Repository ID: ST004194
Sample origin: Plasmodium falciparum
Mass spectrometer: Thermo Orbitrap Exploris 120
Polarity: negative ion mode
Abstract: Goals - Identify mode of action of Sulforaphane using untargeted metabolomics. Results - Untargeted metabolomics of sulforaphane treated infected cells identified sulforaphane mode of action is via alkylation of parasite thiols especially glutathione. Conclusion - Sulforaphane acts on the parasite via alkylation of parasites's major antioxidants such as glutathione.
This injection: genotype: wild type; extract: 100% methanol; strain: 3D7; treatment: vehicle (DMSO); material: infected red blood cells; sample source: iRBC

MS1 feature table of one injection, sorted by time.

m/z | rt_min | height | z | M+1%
728.524 | 2.92 | 3.9e5 | - | -
313.181 | 2.92 | 3.2e5 | - | -
522.284 | 2.92 | 2.2e5 | - | -
610.514 | 2.92 | 1.1e5 | - | -
814.524 | 2.92 | 9.1e4 | - | -
726.508 | 2.94 | 1.8e5 | - | -
790.559 | 2.94 | 1.4e5 | - | -
215.165 | 2.94 | 1.3e5 | - | -
189.132 | 2.94 | 9.3e4 | - | -
94.178 | 2.94 | 8.6e4 | - | -
215.129 | 2.94 | 7.9e4 | - | -
611.526 | 2.95 | 5.6e5 | - | -
201.150 | 2.95 | 4.0e5 | - | -
735.530 | 2.95 | 2.5e5 | - | -
686.477 | 2.95 | 1.7e5 | - | -
824.584 | 2.95 | 1.4e5 | - | -
88.285 | 2.95 | 1.3e5 | - | -
91.398 | 2.95 | 1.2e5 | - | -
235.170 | 2.95 | 1.1e5 | - | -
675.487 | 2.95 | 1.0e5 | - | -
826.560 | 2.95 | 8.0e4 | - | -
871.591 | 2.97 | 4.6e5 | 1 | 73
804.576 | 2.97 | 4.3e5 | - | -
702.508 | 2.97 | 3.9e5 | - | -
689.496 | 2.97 | 3.7e5 | - | -
618.583 | 2.97 | 2.5e5 | - | -
781.543 | 2.97 | 1.9e5 | - | -
209.155 | 2.97 | 1.5e5 | - | -
82.057 | 2.97 | 1.3e5 | - | -
681.511 | 2.97 | 1.1e5 | - | -
600.324 | 2.97 | 1.1e5 | - | -
395.244 | 2.97 | 9.4e4 | - | -
300.205 | 2.98 | 2.1e5 | - | -
233.155 | 2.98 | 1.6e5 | - | -
213.150 | 2.98 | 1.5e5 | - | -
316.200 | 2.98 | 1.3e5 | - | -
657.474 | 2.98 | 9.6e4 | - | -
808.569 | 3.00 | 2.3e5 | - | -
802.581 | 3.00 | 2.2e5 | - | -
756.555 | 3.00 | 1.1e5 | - | -
269.139 | 3.00 | 1.1e5 | - | -
419.257 | 3.00 | 1.0e5 | - | -
599.321 | 3.01 | 3.2e5 | - | -
253.145 | 3.01 | 2.5e5 | - | -
752.551 | 3.01 | 1.3e5 | - | -
206.163 | 3.01 | 1.3e5 | - | -
389.159 | 3.01 | 1.2e5 | - | -
619.587 | 3.01 | 1.2e5 | - | -
229.144 | 3.01 | 1.1e5 | - | -
287.238 | 3.01 | 8.6e4 | - | -
96.009 | 3.01 | 8.1e4 | - | -
315.196 | 3.03 | 4.8e5 | - | -
796.562 | 3.03 | 4.2e5 | - | -
317.212 | 3.03 | 3.7e5 | 1 | 24
723.517 | 3.03 | 2.4e5 | - | -
820.530 | 3.03 | 1.6e5 | - | -
199.134 | 3.03 | 1.5e5 | - | -
211.134 | 3.03 | 1.3e5 | - | -
571.289 | 3.03 | 1.2e5 | - | -
82.281 | 3.03 | 1.1e5 | - | -
875.682 | 3.03 | 8.5e4 | - | -
849.551 | 3.04 | 1.2e5 | - | -
169.098 | 3.04 | 8.9e4 | - | -
750.508 | 3.04 | 8.5e4 | - | -
196.984 | 3.06 | 1.8e5 | - | -
270.208 | 3.07 | 1.6e5 | - | -
333.207 | 3.07 | 1.3e5 | - | -
255.224 | 3.07 | 1.2e5 | - | -
117.019 | 3.07 | 1.1e5 | - | -
324.218 | 3.07 | 8.9e4 | - | -
70.835 | 3.07 | 7.3e4 | - | -
858.586 | 3.07 | 7.3e4 | - | -
638.545 | 3.09 | 3.2e5 | - | -
791.592 | 3.09 | 2.1e5 | - | -
480.310 | 3.09 | 2.1e5 | - | -
820.520 | 3.09 | 2.0e5 | - | -
335.223 | 3.09 | 8.8e4 | - | -
856.572 | 3.09 | 8.4e4 | - | -
94.402 | 3.09 | 7.5e4 | - | -
751.548 | 3.10 | 4.7e5 | - | -
645.602 | 3.10 | 3.1e5 | - | -
675.488 | 3.10 | 1.2e5 | - | -
500.279 | 3.10 | 8.8e4 | - | -
159.066 | 3.10 | 8.8e4 | - | -
191.108 | 3.12 | 5.1e5 | - | -
703.512 | 3.12 | 1.7e5 | - | -
307.212 | 3.12 | 1.6e5 | - | -
564.536 | 3.12 | 1.5e5 | - | -
719.533 | 3.12 | 1.3e5 | - | -
800.548 | 3.12 | 1.1e5 | - | -
79.726 | 3.12 | 1.0e5 | - | -
872.659 | 3.12 | 8.1e4 | - | -
85.172 | 3.12 | 8.0e4 | - | -
329.176 | 3.12 | 7.3e4 | - | -
281.259 | 3.14 | 1.3e5 | - | -
836.593 | 3.15 | 1.7e5 | - | -
542.347 | 3.15 | 1.1e5 | - | -
74.025 | 3.15 | 1.0e5 | - | -
167.108 | 3.15 | 1.0e5 | - | -
183.139 | 3.15 | 9.7e4 | - | -
